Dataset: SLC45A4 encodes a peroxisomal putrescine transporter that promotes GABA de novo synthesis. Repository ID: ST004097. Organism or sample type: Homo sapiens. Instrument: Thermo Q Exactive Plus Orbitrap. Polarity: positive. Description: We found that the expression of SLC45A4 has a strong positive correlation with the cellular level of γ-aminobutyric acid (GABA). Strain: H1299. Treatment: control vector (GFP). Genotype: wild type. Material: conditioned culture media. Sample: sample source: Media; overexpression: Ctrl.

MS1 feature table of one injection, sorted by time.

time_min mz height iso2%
1.98 179.118 6.9e4 -
1.98 153.103 6.8e4 -
1.98 195.149 6.2e4 -
1.98 245.136 5.3e4 -
1.98 186.185 4.9e4 -
1.98 236.149 4.6e4 -
1.99 351.213 2.6e5 -
1.99 416.286 1.5e5 -
1.99 267.180 1.4e5 -
1.99 178.986 1.4e5 -
1.99 415.278 1.4e5 -
1.99 155.118 1.3e5 -
1.99 697.454 1.3e5 -
1.99 272.259 1.3e5 -
1.99 544.340 1.3e5 -
1.99 294.207 1.2e5 -
1.99 525.375 1.2e5 -
1.99 741.982 1.0e5 -
1.99 223.154 1.0e5 -
1.99 523.360 9.3e4 -
1.99 439.266 9.2e4 -
1.99 272.295 8.5e4 -
1.99 763.994 8.5e4 -
1.99 631.414 8.0e4 -
1.99 372.260 7.7e4 -
1.99 653.426 7.5e4 -
1.99 185.129 7.3e4 -
1.99 198.149 6.8e4 -
1.99 180.982 6.0e4 -
1.99 167.107 5.9e4 -
1.99 138.066 5.7e4 -
1.99 252.207 5.6e4 -
1.99 126.092 5.3e4 -
1.99 152.107 2.1e5 -
1.99 219.175 1.9e5 -
1.99 158.191 1.9e5 -
1.99 719.467 1.3e5 -
1.99 157.170 1.1e5 -
1.99 124.076 1.1e5 -
1.99 326.196 9.0e4 -
1.99 181.134 7.1e4 -
1.99 299.149 7.0e4 -
1.99 258.279 6.8e4 -
1.99 282.207 6.8e4 -
1.99 209.139 6.5e4 -
1.99 423.274 6.5e4 -
1.99 184.133 6.0e4 -
2.00 138.092 2.8e5 -
2.00 297.218 2.0e5 -
2.00 160.043 1.6e5 -
2.00 84.056 1.2e5 -
2.00 221.079 1.1e5 -
2.00 144.175 9.7e4 -
2.00 201.196 9.5e4 -
2.00 191.092 9.4e4 -
2.00 167.118 9.0e4 -
2.00 291.117 7.7e4 -
2.00 176.071 7.0e4 -
2.00 251.176 6.0e4 -
2.00 209.103 2.1e5 -
2.00 358.207 1.9e5 -
2.00 460.312 1.8e5 -
2.00 395.239 1.5e5 -
2.00 182.118 1.5e5 -
2.00 226.129 1.3e5 -
2.00 741.480 1.3e5 -
2.00 172.058 1.2e5 -
2.00 763.492 1.1e5 -
2.00 368.255 1.1e5 -
2.00 168.102 1.1e5 -
2.00 308.185 1.0e5 -
2.00 321.131 1.0e5 -
2.00 126.066 1.0e5 -
2.00 401.263 9.8e4 -
2.00 446.260 9.7e4 -
2.00 112.113 9.4e4 -
2.00 349.122 9.3e4 -
2.00 697.955 9.1e4 -
2.00 200.237 8.6e4 -
2.00 235.118 7.6e4 -
2.00 253.128 7.4e4 -
2.00 141.102 7.3e4 -
2.00 780.459 7.2e4 -
2.00 209.129 7.0e4 -
2.00 182.191 6.8e4 -
2.00 332.183 6.8e4 -
2.00 253.191 6.1e4 -
2.00 490.286 5.7e4 -
2.00 768.495 5.5e4 -
2.00 284.207 5.0e4 -
2.01 522.356 2.8e5 -
2.01 604.354 2.8e5 -
2.01 314.181 2.6e5 -
2.01 472.276 2.3e5 -
2.01 270.155 2.2e5 -
2.01 200.201 2.1e5 -
2.01 692.407 2.1e5 -
2.01 548.364 1.8e5 -
2.01 504.338 1.7e5 -
2.01 703.575 1.6e5 -
2.01 377.234 1.6e5 -
2.01 335.106 1.5e5 -
2.01 231.084 1.5e5 -
2.01 592.391 1.5e5 -
2.01 636.417 1.3e5 -
2.01 207.144 1.3e5 -
2.01 459.304 1.2e5 -
2.01 133.086 1.2e5 -
2.01 296.171 1.2e5 -
2.01 328.212 1.2e5 -
2.01 393.265 1.1e5 -
2.01 443.273 1.1e5 -
2.01 174.149 1.1e5 -
2.01 736.433 1.1e5 -
2.01 357.236 1.0e5 -
2.01 257.100 1.0e5 -
2.01 481.317 9.9e4 -
2.01 680.443 9.7e4 -
2.01 227.176 8.4e4 -
2.01 724.469 8.2e4 -
2.01 289.162 6.4e4 -
2.01 182.081 6.0e4 -
2.01 168.138 6.0e4 -
2.01 139.087 5.3e4 -
2.01 560.328 2.8e5 -
2.01 516.302 2.6e5 -
2.01 648.380 2.3e5 -
2.01 652.412 2.1e5 -
2.01 107.967 1.6e5 -
2.01 421.260 1.6e5 -
2.01 402.234 1.4e5 -
2.01 428.250 1.3e5 -
2.01 696.438 1.2e5 -
2.01 437.291 1.2e5 -
2.01 184.003 1.1e5 -
2.01 275.110 1.1e5 -
2.01 327.201 1.0e5 -
2.01 785.505 9.3e4 -
2.01 163.100 8.1e4 -
2.01 494.324 8.0e4 -
2.01 465.286 7.7e4 -
2.01 236.165 6.0e4 -
2.01 518.320 5.4e4 -
2.02 261.131 2.0e5 -
2.02 675.440 1.4e5 -
2.02 384.223 9.8e4 -
2.02 243.002 6.7e4 -
2.02 740.465 6.1e4 -
2.02 155.154 5.6e4 -
2.02 478.861 1.7e5 -
2.02 240.181 1.5e5 -
2.02 225.030 1.1e5 -
2.02 593.905 1.0e5 -
2.02 305.158 9.3e4 -
2.02 201.976 9.2e4 -
2.02 503.330 6.4e4 -
2.02 340.197 6.2e4 -
2.03 550.915 2.5e5 -
2.03 573.912 2.4e5 -
2.03 512.896 2.2e5 -
2.03 399.250 2.1e5 -
2.03 574.913 2.0e5 -
2.03 612.941 2.0e5 -
2.03 495.869 2.0e5 -
2.03 593.938 1.9e5 -
2.03 556.886 1.5e5 -
2.03 540.891 1.5e5 -
2.03 610.932 1.5e5 -
2.03 567.942 1.3e5 -
2.03 591.938 1.3e5 -
2.03 577.873 1.1e5 -
2.03 586.964 1.0e5 -
2.03 533.888 1.0e5 -
2.03 668.823 9.1e4 -
2.03 596.916 9.1e4 -
2.03 335.182 7.1e4 -
2.03 616.917 6.2e4 -
2.03 138.055 5.7e4 -
2.03 482.406 5.3e4 -
2.03 226.165 5.2e4 -
2.03 402.212 4.9e4 -
2.03 279.074 4.9e4 -
2.03 657.944 7.1e4 -
2.03 617.887 7.0e4 -
2.03 196.155 5.1e4 -
2.04 244.191 1.0e5 -
2.05 226.180 1.8e5 -
2.06 89.108 7.8e4 -
2.06 181.134 4.8e4 -
2.06 169.127 4.8e4 -
2.06 205.048 1.5e5 -
2.06 207.044 6.4e4 -
2.06 253.045 6.1e4 -
2.06 193.108 4.4e4 -
2.07 177.038 5.5e4 -
2.09 127.123 6.8e4 -
2.09 117.139 5.0e4 -
2.09 152.203 2.4e5 -
2.09 176.140 1.9e5 -
2.09 133.983 8.0e4 -
